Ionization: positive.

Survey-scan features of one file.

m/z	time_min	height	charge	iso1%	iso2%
154.998	9.78	3.3e1	-	-	-
169.977	9.78	1.3e1	-	-	-
117.934	9.78	9.0e0	-	-	-
186.962	9.78	5.1e1	-	-	-
114.971	9.78	1.2e1	-	-	-
182.980	9.79	4.4e1	-	-	-
241.885	9.79	2.1e1	-	-	-
140.998	9.79	1.5e1	-	-	-
110.519	9.79	8.9e0	-	-	-
101.508	9.80	1.1e1	-	-	-
184.986	9.81	2.8e1	-	-	-
101.070	9.81	7.1e0	-	-	-
113.017	9.83	1.3e1	-	-	-
112.957	9.83	1.7e1	-	-	-
169.976	9.85	2.0e1	-	-	-
169.980	9.86	1.8e1	-	-	-
117.962	9.86	1.3e1	-	-	-
199.989	9.86	1.0e1	-	-	-
112.516	9.87	1.7e1	-	-	-
275.891	9.87	7.1e0	-	-	-
102.095	9.88	1.5e1	-	-	-
114.977	9.88	1.2e1	-	-	-
111.985	9.89	2.2e1	-	-	-
140.994	9.89	1.6e1	-	-	-
101.071	9.89	1.2e1	-	-	-
201.010	9.90	2.5e1	-	-	-
185.985	9.90	1.1e1	-	-	-
165.990	9.92	1.3e1	-	-	-
113.012	9.93	1.3e1	-	-	-
182.989	9.94	2.4e1	-	-	-
183.989	9.94	7.0e0	-	-	-
111.967	9.94	1.0e1	-	-	-
128.955	9.96	5.0e1	-	-	-
241.888	9.96	3.6e1	-	-	-
111.519	9.96	3.0e1	-	-	-
154.994	9.97	3.7e1	-	-	-
113.017	9.97	1.2e1	-	-	-
186.957	9.98	5.1e1	-	-	-
115.966	9.99	3.0e1	-	-	-
139.990	10.00	3.0e1	-	-	-
140.994	10.00	1.3e1	-	-	-
143.963	10.00	2.4e1	-	-	-
142.991	10.00	9.8e0	-	-	-
114.971	10.01	7.1e0	-	-	-
186.961	10.02	4.8e1	-	-	-
158.003	10.02	1.6e1	-	-	-
303.892	10.03	1.6e1	-	-	-
184.983	10.04	2.2e1	-	-	-
112.518	10.04	1.9e1	-	-	-
111.981	10.05	2.6e1	-	-	-
130.008	10.05	6.4e0	-	-	-
223.978	10.05	7.1e0	-	-	-
201.008	10.07	1.6e1	-	-	-
101.509	10.07	9.1e0	-	-	-
446.253	10.08	1.4e1	-	-	-
110.520	10.08	6.9e0	-	-	-
186.958	10.10	5.4e1	-	-	-
100.012	10.11	1.2e1	-	-	-
144.987	10.11	1.0e1	-	-	-
137.983	10.11	1.1e1	-	-	-
163.996	10.11	7.1e0	-	-	-
113.017	10.12	1.4e1	-	-	-
182.982	10.13	2.6e1	-	-	-
117.956	10.13	1.2e1	-	-	-
201.011	10.14	2.1e1	-	-	-
165.989	10.15	1.0e1	-	-	-
140.996	10.17	1.8e1	-	-	-
147.964	10.17	9.1e0	-	-	-
114.970	10.18	1.2e1	-	-	-
101.069	10.18	9.1e0	-	-	-
139.988	10.19	3.7e1	-	-	-
182.985	10.19	2.5e1	-	-	-
169.984	10.19	2.0e1	-	-	-
112.516	10.19	1.5e1	-	-	-
186.963	10.20	4.3e1	-	-	-
201.007	10.20	2.0e1	-	-	-
135.119	10.20	9.1e0	-	-	-
346.303	10.21	2.5e1	-	-	-
112.958	10.21	1.6e1	-	-	-
100.012	10.21	9.1e0	-	-	-
199.979	10.22	7.1e0	-	-	-
163.991	10.22	7.1e0	-	-	-
169.979	10.22	2.0e1	-	-	-
102.089	10.22	1.8e1	-	-	-
101.506	10.22	7.1e0	-	-	-
185.985	10.23	1.4e1	-	-	-
101.010	10.23	8.9e0	-	-	-
184.989	10.25	2.6e1	-	-	-
135.114	10.25	1.0e1	-	-	-
201.008	10.27	1.9e1	-	-	-
142.959	10.27	8.1e0	-	-	-
346.294	10.27	2.6e1	-	-	-
102.094	10.27	1.7e1	-	-	-
101.073	10.27	1.4e1	-	-	-
213.893	10.27	7.1e0	-	-	-
186.959	10.28	5.1e1	-	-	-
381.269	10.28	2.7e1	-	-	-
346.297	10.28	1.7e1	-	-	-
156.964	10.28	1.2e1	-	-	-
341.270	10.28	9.1e0	-	-	-
114.968	10.29	9.1e0	-	-	-
140.995	10.30	1.8e1	-	-	-
100.012	10.30	8.1e0	-	-	-
143.961	10.31	3.0e1	-	-	-
498.319	10.31	2.3e1	-	-	-
366.150	10.32	4.9e1	-	-	-
660.363	10.32	2.6e1	-	-	-
732.299	10.32	1.9e1	-	-	-
117.953	10.32	1.2e1	-	-	-
187.963	10.32	9.1e0	-	-	-
254.920	10.32	6.8e0	-	-	-
700.360	10.33	3.0e1	-	-	-
111.981	10.33	1.8e1	-	-	-
243.213	10.33	9.8e0	-	-	-
335.260	10.33	3.3e1	1	36	-
366.643	10.33	1.8e1	-	-	-
573.250	10.33	1.3e1	-	-	-
135.118	10.33	1.2e1	-	-	-
661.398	10.33	9.1e0	-	-	-
569.234	10.34	1.6e1	-	-	-
102.092	10.34	1.5e1	-	-	-
365.654	10.34	1.1e1	-	-	-
420.343	10.34	9.5e0	-	-	-
615.291	10.35	9.3e0	-	-	-
115.968	10.36	2.1e1	-	-	-
425.299	10.36	1.2e1	-	-	-
733.297	10.37	8.1e0	-	-	-
112.958	10.38	1.3e1	-	-	-
404.340	10.38	4.0e1	-	-	-
390.322	10.38	3.8e1	-	-	-
115.963	10.38	2.6e1	-	-	-
151.100	10.39	9.1e0	-	-	-
110.520	10.39	7.1e0	-	-	-
101.012	10.40	7.1e0	-	-	-
199.985	10.41	6.3e0	-	-	-
169.972	10.42	1.0e1	-	-	-
126.959	10.42	7.1e0	-	-	-
434.349	10.43	1.2e1	-	-	-
243.890	10.43	1.1e1	-	-	-
165.983	10.43	1.0e1	-	-	-
137.975	10.43	6.6e0	-	-	-
114.970	10.44	1.2e1	-	-	-
101.075	10.44	1.1e1	-	-	-
184.989	10.44	2.8e1	-	-	-
111.520	10.44	2.7e1	-	-	-
186.959	10.45	4.7e1	-	-	-
182.983	10.45	2.9e1	-	-	-
101.069	10.45	9.1e0	-	-	-
111.983	10.46	2.2e1	-	-	-
130.012	10.46	7.1e0	-	-	-
165.985	10.48	1.0e1	-	-	-
156.961	10.49	9.0e0	-	-	-
130.967	10.49	4.8e1	-	-	-
111.980	10.49	1.6e1	-	-	-
117.965	10.49	1.2e1	-	-	-
492.273	10.50	2.6e1	-	-	-
201.008	10.50	1.7e1	-	-	-
102.092	10.50	1.5e1	-	-	-
139.987	10.51	3.8e1	-	-	-
412.212	10.51	1.2e1	-	-	-
157.999	10.51	1.2e1	-	-	-
159.966	10.52	1.9e1	-	-	-
101.074	10.53	1.0e1	-	-	-
274.858	10.53	8.1e0	-	-	-
355.281	10.54	9.1e0	-	-	-
112.959	10.54	2.0e1	-	-	-
143.961	10.56	2.7e1	-	-	-
140.994	10.56	1.9e1	-	-	-
100.008	10.57	1.1e1	-	-	-
143.965	10.58	1.9e1	-	-	-
285.116	10.58	1.0e1	-	-	-
568.229	10.59	1.0e1	-	-	-
258.896	10.60	1.3e1	-	-	-
704.846	10.60	8.1e0	-	-	-
497.315	10.60	2.9e1	-	-	-
366.155	10.60	1.8e1	-	-	-
243.212	10.60	1.2e1	-	-	-
367.146	10.61	4.8e1	2	45	-
261.218	10.61	4.2e1	-	-	-
706.314	10.61	1.1e1	2	75	-
303.879	10.61	1.0e1	-	-	-
114.969	10.64	1.0e1	-	-	-
138.973	10.64	9.1e0	-	-	-
101.071	10.64	8.1e0	-	-	-
149.948	10.64	7.1e0	-	-	-
143.962	10.65	2.2e1	-	-	-
128.955	10.65	4.5e1	-	-	-
241.885	10.65	3.2e1	-	-	-
112.524	10.65	1.4e1	-	-	-
145.937	10.65	1.2e1	-	-	-
169.982	10.67	1.5e1	-	-	-
286.632	10.67	7.1e0	-	-	-
184.988	10.68	2.3e1	-	-	-
100.016	10.69	7.0e0	-	-	-
154.993	10.70	2.6e1	-	-	-
101.505	10.70	1.0e1	-	-	-
142.963	10.70	8.1e0	-	-	-
111.983	10.71	2.3e1	-	-	-
112.962	10.71	1.9e1	-	-	-
171.993	10.71	1.2e1	-	-	-
100.008	10.71	1.2e1	-	-	-
147.970	10.71	9.1e0	-	-	-
165.992	10.76	1.2e1	-	-	-
113.017	10.79	1.8e1	-	-	-
243.886	10.80	1.1e1	-	-	-
101.069	10.80	9.1e0	-	-	-
521.255	10.80	7.7e0	-	-	-
101.507	10.80	7.4e0	-	-	-
115.963	10.82	2.2e1	-	-	-
112.517	10.82	1.9e1	-	-	-
153.006	10.82	7.4e0	-	-	-
146.981	10.82	6.1e0	-	-	-
139.988	10.82	3.9e1	-	-	-
128.953	10.83	4.6e1	-	-	-
241.881	10.84	3.3e1	-	-	-
184.985	10.84	3.1e1	-	-	-
110.018	10.85	5.2e1	-	-	-
115.966	10.86	2.8e1	-	-	-
153.990	10.87	8.1e0	-	-	-
111.984	10.90	1.9e1	-	-	-
148.967	10.90	7.1e0	-	-	-
111.519	10.91	3.1e1	-	-	-
163.996	10.91	7.1e0	-	-	-
101.075	10.92	1.0e1	-	-	-
154.996	10.93	3.3e1	-	-	-
112.966	10.93	2.0e1	-	-	-
112.514	10.93	1.9e1	-	-	-
114.013	10.93	6.2e0	-	-	-
100.013	10.93	1.3e1	-	-	-
110.523	10.94	7.4e0	-	-	-
258.887	10.95	1.6e1	-	-	-
201.008	10.96	1.8e1	-	-	-
351.145	10.96	1.5e1	-	-	-
142.982	10.97	1.7e1	-	-	-
169.976	10.97	1.3e1	-	-	-
241.887	10.98	2.5e1	-	-	-
331.139	10.98	1.7e1	-	-	-
144.983	10.98	8.7e0	-	-	-
149.951	10.99	6.2e0	-	-	-
112.517	11.00	2.1e1	-	-	-
111.977	11.00	1.7e1	-	-	-
101.505	11.00	6.5e0	-	-	-
241.882	11.01	2.2e1	-	-	-
140.995	11.01	1.9e1	-	-	-
156.993	11.01	1.0e1	-	-	-
110.519	11.01	8.1e0	-	-	-
125.966	11.02	8.1e0	-	-	-
577.279	11.03	2.1e1	-	-	-
578.275	11.03	8.1e0	-	-	-
159.968	11.04	1.5e1	-	-	-
333.140	11.04	1.5e1	-	-	-
100.013	11.04	1.3e1	-	-	-
154.991	11.07	2.5e1	-	-	-
117.961	11.07	1.6e1	-	-	-
171.999	11.08	1.1e1	-	-	-
114.972	11.08	9.1e0	-	-	-
182.980	11.10	3.2e1	-	-	-
154.999	11.10	2.4e1	-	-	-
169.977	11.10	1.1e1	-	-	-
140.999	11.11	1.7e1	-	-	-
159.966	11.12	1.4e1	-	-	-
101.073	11.12	1.0e1	-	-	-
139.987	11.13	4.3e1	-	-	-
184.988	11.14	3.1e1	-	-	-
241.882	11.14	2.3e1	-	-	-
158.005	11.15	1.2e1	-	-	-
559.174	11.15	2.8e1	-	-	-
563.162	11.16	1.7e1	-	-	-
558.167	11.17	4.8e1	-	-	-
469.230	11.17	3.9e1	-	-	-
300.982	11.17	1.5e1	-	-	-
101.507	11.17	1.0e1	-	-	-
171.989	11.17	7.1e0	-	-	-
558.684	11.17	6.9e0	-	-	-
307.196	11.18	9.7e0	-	-	-
186.960	11.19	3.8e1	-	-	-
470.239	11.19	1.2e1	-	-	-
461.191	11.19	1.2e1	-	-	-
101.068	11.19	6.2e0	-	-	-
303.887	11.20	7.5e0	-	-	-
201.009	11.21	1.1e1	-	-	-
471.150	11.21	9.1e0	-	-	-
112.960	11.23	1.2e1	-	-	-
337.276	11.24	2.0e1	-	-	-
452.247	11.24	1.4e1	-	-	-
577.204	11.24	7.1e0	-	-	-
140.995	11.25	2.7e1	-	-	-
243.888	11.25	1.3e1	-	-	-
100.011	11.25	1.3e1	-	-	-
110.518	11.25	1.1e1	-	-	-
619.249	11.26	1.8e1	-	-	-
112.516	11.26	2.0e1	-	-	-
412.208	11.26	1.7e1	-	-	-
452.240	11.27	3.3e1	-	-	-
154.990	11.28	2.8e1	-	-	-
542.308	11.28	7.1e0	-	-	-
278.619	11.28	7.1e0	-	-	-
108.964	11.28	6.1e0	-	-	-
114.964	11.29	1.0e1	-	-	-
143.959	11.30	3.6e1	-	-	-
184.988	11.30	3.2e1	-	-	-
201.007	11.30	1.7e1	-	-	-
163.992	11.30	7.1e0	-	-	-
153.990	11.31	1.2e1	-	-	-
223.984	11.31	8.4e0	-	-	-
542.325	11.32	9.1e0	-	-	-
633.199	11.33	5.1e1	1	44	-
101.506	11.34	1.1e1	-	-	-
632.201	11.35	4.2e1	-	-	-
154.995	11.35	2.8e1	-	-	-
159.973	11.35	1.2e1	-	-	-
144.986	11.35	1.1e1	-	-	-
185.983	11.35	8.1e0	-	-	-
532.345	11.36	1.9e1	-	-	-
601.270	11.36	1.1e1	-	-	-
635.202	11.37	5.3e1	-	-	-
169.982	11.37	1.1e1	-	-	-
128.952	11.37	4.7e1	-	-	-
636.193	11.37	1.6e1	-	-	-
497.303	11.38	2.0e1	-	-	-
186.962	11.39	4.2e1	-	-	-
137.988	11.39	7.1e0	-	-	-
117.961	11.40	1.2e1	-	-	-
139.989	11.41	4.5e1	-	-	-
125.964	11.41	8.8e0	-	-	-
124.956	11.41	8.1e0	-	-	-
171.990	11.42	1.0e1	-	-	-
114.979	11.42	1.0e1	-	-	-
144.979	11.42	8.1e0	-	-	-
110.520	11.42	8.1e0	-	-	-
102.028	11.42	7.1e0	-	-	-
241.885	11.42	2.9e1	-	-	-
128.953	11.43	3.4e1	-	-	-
154.995	11.43	2.4e1	-	-	-
213.892	11.43	8.1e0	-	-	-
143.956	11.44	2.9e1	-	-	-
142.990	11.44	1.0e1	-	-	-
184.985	11.45	2.8e1	-	-	-
156.981	11.45	1.3e1	-	-	-
114.969	11.45	8.1e0	-	-	-
113.017	11.46	2.0e1	-	-	-
460.284	11.47	1.3e1	-	-	-
142.964	11.48	8.2e0	-	-	-
241.889	11.49	2.4e1	-	-	-
506.258	11.49	1.2e1	-	-	-
278.629	11.49	1.0e1	-	-	-
109.515	11.49	6.1e0	-	-	-
488.242	11.50	5.4e1	-	-	-
102.091	11.50	1.5e1	-	-	-
100.004	11.50	9.1e0	-	-	-
507.268	11.51	4.1e1	-	-	-
165.985	11.51	1.0e1	-	-	-
560.180	11.52	2.2e1	-	-	-
471.253	11.52	1.6e1	-	-	-
1012.532	11.52	7.1e0	-	-	-
334.244	11.53	3.8e1	-	-	-
559.176	11.53	2.6e1	-	-	-
529.241	11.53	1.3e1	-	-	-
288.633	11.53	1.2e1	-	-	-
300.975	11.53	1.2e1	-	-	-
336.262	11.53	3.8e1	-	-	-
489.261	11.53	3.1e1	-	-	-
158.001	11.53	1.3e1	-	-	-
100.012	11.54	1.9e1	-	-	-
528.251	11.54	8.7e0	-	-	-
469.126	11.55	1.3e1	-	-	-
619.240	11.56	1.4e1	-	-	-
542.322	11.56	1.0e1	-	-	-
523.340	11.57	1.4e1	-	-	-
114.971	11.58	1.0e1	-	-	-
143.960	11.59	2.7e1	-	-	-
139.987	11.59	4.4e1	-	-	-
537.305	11.59	3.8e1	-	-	-
596.303	11.59	1.5e1	-	-	-
636.198	11.59	1.1e1	-	-	-
261.217	11.60	3.1e1	-	-	-
309.204	11.60	9.3e0	-	-	-
186.962	11.61	3.3e1	-	-	-
159.967	11.61	1.4e1	-	-	-
241.885	11.62	3.2e1	-	-	-
633.189	11.62	2.3e1	-	-	-
137.990	11.62	7.1e0	-	-	-
185.981	11.63	8.1e0	-	-	-
139.991	11.64	4.4e1	-	-	-
143.962	11.64	2.9e1	-	-	-
154.986	11.64	2.5e1	-	-	-
598.323	11.66	1.2e1	-	-	-
140.996	11.67	1.9e1	-	-	-
112.956	11.68	1.0e1	-	-	-
112.518	11.69	2.5e1	-	-	-
243.885	11.69	1.8e1	-	-	-
158.002	11.69	1.2e1	-	-	-
184.986	11.69	4.9e1	-	-	-
139.987	11.69	4.4e1	-	-	-
313.902	11.69	8.1e0	-	-	-
159.969	11.70	1.2e1	-	-	-
101.008	11.70	1.0e1	-	-	-
650.235	11.71	1.0e1	-	-	-
282.900	11.71	7.8e0	-	-	-
158.005	11.72	2.0e1	-	-	-
